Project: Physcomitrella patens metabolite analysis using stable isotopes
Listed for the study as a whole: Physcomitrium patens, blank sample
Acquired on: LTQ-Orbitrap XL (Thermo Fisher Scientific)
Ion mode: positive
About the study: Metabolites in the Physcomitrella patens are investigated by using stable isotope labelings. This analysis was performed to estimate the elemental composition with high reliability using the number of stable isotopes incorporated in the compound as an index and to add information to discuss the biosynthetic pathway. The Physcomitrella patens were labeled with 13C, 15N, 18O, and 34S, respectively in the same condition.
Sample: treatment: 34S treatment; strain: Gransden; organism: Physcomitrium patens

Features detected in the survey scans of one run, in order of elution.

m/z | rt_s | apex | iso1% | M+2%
583.415 | 2430 | 5.6e4 | 44 | -
585.419 | 2432 | 7.1e4 | 36 | 63
468.384 | 2435 | 5.4e4 | - | -
417.315 | 2437 | 1.7e4 | - | -
790.523 | 2445 | 5.3e4 | 44 | -
343.266 | 2445 | 2.8e4 | - | -
460.233 | 2448 | 3.6e4 | 25 | -
577.410 | 2450 | 1.4e5 | 29 | -
532.352 | 2450 | 4.1e4 | 25 | -
452.395 | 2450 | 2.6e4 | 26 | -
432.238 | 2455 | 4.6e4 | 22 | -
792.528 | 2455 | 1.9e4 | 43 | -
358.295 | 2461 | 2.8e4 | 22 | -
1156.638 | 2461 | 2.7e4 | 140 | -
289.253 | 2466 | 5.1e4 | 22 | -
1156.388 | 2466 | 2.0e4 | 171 | -
621.436 | 2488 | 1.1e5 | 31 | 6
228.196 | 2488 | 5.7e4 | 15 | -
471.246 | 2488 | 3.1e4 | 26 | -
576.378 | 2488 | 1.9e4 | 33 | -
822.485 | 2488 | 1.9e4 | 51 | -
794.454 | 2488 | 1.7e4 | 42 | -
244.191 | 2491 | 8.1e4 | 17 | -
341.316 | 2491 | 2.3e4 | - | -
464.286 | 2491 | 1.9e4 | 27 | -
560.380 | 2491 | 1.8e4 | 24 | -
278.248 | 2493 | 2.0e4 | - | -
806.539 | 2495 | 3.1e4 | - | -
454.293 | 2500 | 8.7e4 | 22 | -
284.331 | 2508 | 8.1e4 | 22 | -
804.539 | 2508 | 7.1e4 | - | -
805.536 | 2508 | 6.0e4 | - | -
782.578 | 2508 | 3.8e4 | 48 | -
408.296 | 2510 | 3.5e4 | - | -
665.462 | 2515 | 8.0e4 | 32 | -
390.249 | 2520 | 1.9e4 | - | -
709.488 | 2531 | 5.3e4 | 33 | 8
822.485 | 2536 | 1.7e4 | 42 | -
561.415 | 2543 | 9.4e4 | 29 | 4
402.394 | 2543 | 2.1e4 | - | -
374.363 | 2546 | 1.3e5 | 21 | -
958.633 | 2546 | 4.2e4 | - | -
753.515 | 2546 | 3.6e4 | 35 | -
1128.347 | 2546 | 2.9e4 | - | -
402.228 | 2549 | 7.2e4 | 23 | -
314.342 | 2549 | 2.6e4 | - | -
364.269 | 2551 | 1.5e5 | 21 | -
1129.348 | 2554 | 6.3e4 | - | -
522.356 | 2556 | 3.6e4 | 36 | -
797.541 | 2556 | 2.0e4 | 45 | -
441.336 | 2559 | 2.1e4 | 37 | -
1130.016 | 2561 | 2.9e4 | - | -
1129.682 | 2564 | 5.9e4 | - | -
1128.681 | 2564 | 5.2e4 | 125 | -
483.250 | 2564 | 2.0e4 | 48 | -
341.251 | 2564 | 1.7e4 | - | -
510.186 | 2564 | 1.7e4 | - | -
410.348 | 2567 | 3.3e4 | 22 | -
326.378 | 2572 | 6.9e4 | 23 | -
352.306 | 2580 | 1.9e4 | - | -
404.319 | 2582 | 3.8e4 | 26 | -
213.149 | 2584 | 1.9e4 | - | -
912.577 | 2587 | 1.7e4 | - | -
382.316 | 2599 | 1.3e5 | 22 | 5
540.426 | 2599 | 1.1e5 | - | -
352.233 | 2599 | 1.7e4 | - | -
930.605 | 2602 | 5.4e4 | - | -
610.372 | 2602 | 4.4e4 | 37 | -
957.635 | 2604 | 8.5e4 | - | -
680.477 | 2604 | 1.7e4 | - | -
750.524 | 2607 | 3.2e4 | - | -
322.259 | 2609 | 1.9e4 | - | -
914.548 | 2612 | 2.8e4 | 42 | -
886.517 | 2612 | 2.0e4 | 61 | -
689.426 | 2612 | 1.9e4 | - | -
586.395 | 2615 | 4.5e4 | 34 | -
287.237 | 2615 | 2.4e4 | - | -
523.326 | 2615 | 2.0e4 | - | -
558.364 | 2615 | 1.9e4 | - | -
736.448 | 2617 | 2.1e4 | 38 | -
345.282 | 2617 | 1.7e4 | - | -
587.467 | 2620 | 1.3e5 | 44 | -
562.395 | 2620 | 6.2e4 | 27 | -
499.327 | 2620 | 3.3e4 | - | -
534.364 | 2620 | 2.6e4 | - | -
931.608 | 2620 | 2.3e4 | - | -
636.439 | 2620 | 2.2e4 | 46 | -
749.520 | 2622 | 6.4e4 | - | -
731.510 | 2622 | 1.7e4 | - | -
842.578 | 2625 | 8.6e4 | - | -
911.573 | 2625 | 3.0e4 | - | -
826.555 | 2625 | 1.8e4 | 33 | -
450.204 | 2633 | 6.4e4 | 23 | 32
605.441 | 2633 | 5.4e4 | 30 | -
843.582 | 2633 | 4.7e4 | - | -
445.120 | 2633 | 3.9e4 | - | -
464.130 | 2633 | 3.2e4 | - | -
825.552 | 2633 | 3.0e4 | - | -
664.502 | 2633 | 2.6e4 | - | -
914.548 | 2633 | 2.3e4 | - | -
